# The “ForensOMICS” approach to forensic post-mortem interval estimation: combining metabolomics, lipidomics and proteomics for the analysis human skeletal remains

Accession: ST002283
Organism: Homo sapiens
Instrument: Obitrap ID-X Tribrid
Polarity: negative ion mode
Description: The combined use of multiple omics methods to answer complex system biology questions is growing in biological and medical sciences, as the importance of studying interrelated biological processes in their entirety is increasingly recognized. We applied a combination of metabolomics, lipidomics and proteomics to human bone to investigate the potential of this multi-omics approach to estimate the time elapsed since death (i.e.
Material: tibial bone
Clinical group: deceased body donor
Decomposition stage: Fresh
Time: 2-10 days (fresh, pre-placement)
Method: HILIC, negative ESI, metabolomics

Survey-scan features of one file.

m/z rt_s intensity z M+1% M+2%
759.612 625 6.7e4 - - -
777.590 625 6.2e4 - - -
896.582 625 5.0e4 - - -
717.565 625 4.7e4 - - -
446.261 625 4.4e4 - - -
1191.922 625 4.3e4 1 95 -
1086.747 625 3.8e4 1 82 64
1017.708 625 3.3e4 - - -
756.670 626 8.1e4 1 57 -
693.621 626 3.6e4 - - -
849.631 626 3.1e4 - - -
951.403 627 3.7e4 - - -
1002.651 627 3.6e4 - - -
583.214 627 2.9e4 - - -
1027.740 627 5.9e4 1 90 -
668.610 628 8.0e4 1 61 34
692.617 628 6.2e4 - - -
747.598 628 5.5e4 - - -
973.661 628 5.2e4 1 53 -
897.581 628 3.7e4 - - -
724.644 628 3.5e4 - - -
788.641 628 1.4e5 1 38 -
830.607 628 1.1e5 - - -
728.554 628 7.3e4 1 53 81
707.610 628 7.0e4 1 45 -
1044.700 628 6.1e4 1 96 -
694.421 628 5.5e4 - - -
860.697 628 5.3e4 1 53 -
778.593 628 4.4e4 1 56 -
802.658 628 3.5e4 - - -
752.591 629 1.0e5 1 44 32
690.479 629 8.4e4 - - -
700.851 629 8.3e4 - - -
942.809 629 6.9e4 1 75 -
940.628 629 4.1e4 - - -
746.598 629 3.2e4 - - -
760.611 629 9.9e4 1 68 -
738.658 629 4.3e4 - - -
831.608 630 4.0e4 - - -
618.351 630 3.0e4 - - -
1078.839 630 4.0e4 - - -
1021.824 631 9.9e4 1 73 25
677.549 632 1.2e5 1 42 -
692.654 632 7.6e4 1 52 -
917.741 633 9.7e4 1 64 -
910.719 634 4.3e4 - - -
666.638 636 4.3e4 1 51 -
947.752 637 1.3e5 1 75 -
766.690 638 5.2e4 1 69 -
993.772 638 3.1e4 - - -
973.768 638 5.4e4 - - -
968.759 639 3.1e4 - - -
686.619 640 1.4e5 1 42 37
713.639 640 4.3e4 1 50 -
764.638 640 3.2e4 - - -
740.675 641 8.6e4 1 60 -
899.708 641 4.5e4 - - -
770.685 641 4.4e4 1 52 -
974.770 641 3.8e4 - - -
797.506 641 8.8e4 - - -
967.755 641 4.4e4 - - -
738.660 642 3.5e4 - - -
818.721 642 2.9e4 - - -
692.654 643 5.7e4 1 56 -
725.639 644 7.0e4 1 51 -
776.635 644 5.0e4 1 50 -
910.736 646 6.0e4 - - -
1013.793 646 4.9e4 - - -
531.371 646 3.2e4 - - -
937.758 647 1.3e5 1 30 -
1001.752 648 2.9e4 1 99 -
756.545 649 8.1e4 - - -
878.555 649 3.8e4 1 51 -
754.547 649 1.5e5 - - -
1011.782 649 1.3e5 1 63 -
954.741 649 1.1e5 1 32 -
977.755 650 1.0e5 - - -
877.553 651 5.3e4 - - -
917.741 652 4.0e4 1 65 -
710.664 654 5.3e4 1 46 -
780.564 655 9.0e4 - - -
754.690 655 5.1e4 1 47 -
920.598 655 4.9e4 - - -
844.736 655 4.1e4 1 72 -
774.671 655 3.5e4 1 73 45
650.367 655 3.4e4 - - -
784.700 656 7.0e4 1 58 -
670.625 656 3.6e4 - - -
838.781 657 3.2e4 - - -
755.544 658 1.5e5 - - -
638.830 658 5.5e4 - - -
606.322 658 4.1e4 1 51 -
790.651 658 3.1e4 - - -
945.771 659 4.7e4 1 83 -
706.669 659 4.3e4 1 66 -
739.654 659 7.3e4 1 39 -
848.810 660 3.2e4 - - -
466.301 660 3.3e4 - - -
969.771 662 5.2e4 1 61 -
794.721 666 8.3e4 1 46 -
694.669 666 4.6e4 1 47 -
820.736 666 1.1e5 1 53 19
684.337 667 4.2e4 - - -
837.727 667 3.8e4 - - -
784.693 667 3.2e4 1 66 -
964.786 668 8.3e4 1 48 -
810.707 668 3.2e4 - - -
706.818 668 5.0e4 - - -
955.755 668 4.5e4 - - -
464.877 668 3.9e4 - - -
430.926 668 3.6e4 - - -
377.299 668 3.1e4 - - -
758.676 669 5.4e4 1 58 -
768.706 669 9.7e4 1 58 20
724.680 669 6.8e4 1 51 -
838.724 670 3.3e4 1 47 -
836.723 671 5.9e4 - - -
560.884 674 3.2e4 - - -
504.863 674 1.4e5 - - -
736.679 674 3.0e4 - - -
780.823 676 4.9e4 - - -
876.611 677 3.5e4 - - -
440.284 677 3.0e4 - - -
508.347 677 9.7e4 - - -
990.797 677 4.4e4 - - -
566.833 678 7.1e4 - - -
1091.846 678 3.6e4 - - -
704.808 678 3.2e4 - - -
946.612 678 3.0e4 - - -
822.611 678 1.3e5 - - -
370.242 678 5.0e4 - - -
944.621 678 4.5e4 - - -
903.599 678 4.3e4 - - -
852.603 678 3.7e4 - - -
644.849 679 1.4e5 - - -
894.649 679 7.3e4 1 64 -
820.736 679 7.1e4 1 56 -
648.368 679 6.9e4 - - -
845.633 679 5.2e4 - - -
1119.881 679 4.1e4 1 91 -
916.670 679 3.4e4 1 86 -
844.798 679 3.0e4 - - -
909.677 680 1.1e5 1 78 75
919.597 680 5.5e4 - - -
808.737 680 3.4e4 1 79 -
823.615 680 1.1e5 1 38 17
483.326 680 8.3e4 - - -
718.853 680 7.4e4 - - -
799.592 680 6.2e4 1 36 -
630.807 680 4.5e4 - - -
681.506 680 3.8e4 1 52 45
409.289 680 3.8e4 - - -
836.723 680 3.6e4 - - -
837.727 680 3.3e4 1 79 -
987.693 680 3.2e4 - - -
436.875 681 1.4e5 - - -
846.752 681 9.9e4 - - -
946.649 681 5.0e4 - - -
855.558 681 4.7e4 1 78 -
509.350 681 4.1e4 - - -
825.584 681 1.1e5 1 72 -
394.261 681 1.0e5 1 25 -
834.754 681 6.5e4 1 52 -
494.834 681 5.4e4 - - -
646.853 681 5.1e4 - - -
770.794 681 4.9e4 - - -
776.811 681 4.3e4 - - -
937.699 681 3.6e4 - - -
515.895 681 3.2e4 - - -
853.605 681 3.0e4 - - -
421.279 681 2.9e4 - - -
439.282 682 7.5e4 - - -
998.686 682 4.4e4 - - -
1077.835 682 3.6e4 - - -
484.328 682 3.5e4 - - -
463.894 682 3.0e4 - - -
896.653 682 3.0e4 1 60 -
945.644 682 7.6e4 - - -
649.371 682 3.3e4 - - -
720.408 682 3.2e4 - - -
904.602 682 2.9e4 - - -
827.583 683 7.5e4 1 54 -
844.631 683 7.2e4 - - -
782.721 683 4.1e4 1 65 -
936.696 683 3.9e4 - - -
488.322 683 3.3e4 - - -
988.697 683 3.3e4 - - -
857.556 683 2.9e4 1 65 -
702.807 684 5.3e4 - - -
871.631 684 3.6e4 - - -
712.836 684 9.4e4 - - -
624.791 684 3.2e4 - - -
812.731 685 2.9e4 1 62 -
496.831 686 3.0e4 - - -
492.897 687 4.0e4 - - -
750.695 688 3.0e4 1 73 -
458.861 691 3.5e4 - - -
430.858 691 5.5e4 - - -
838.739 694 4.1e4 - - -
462.878 694 3.1e4 - - -
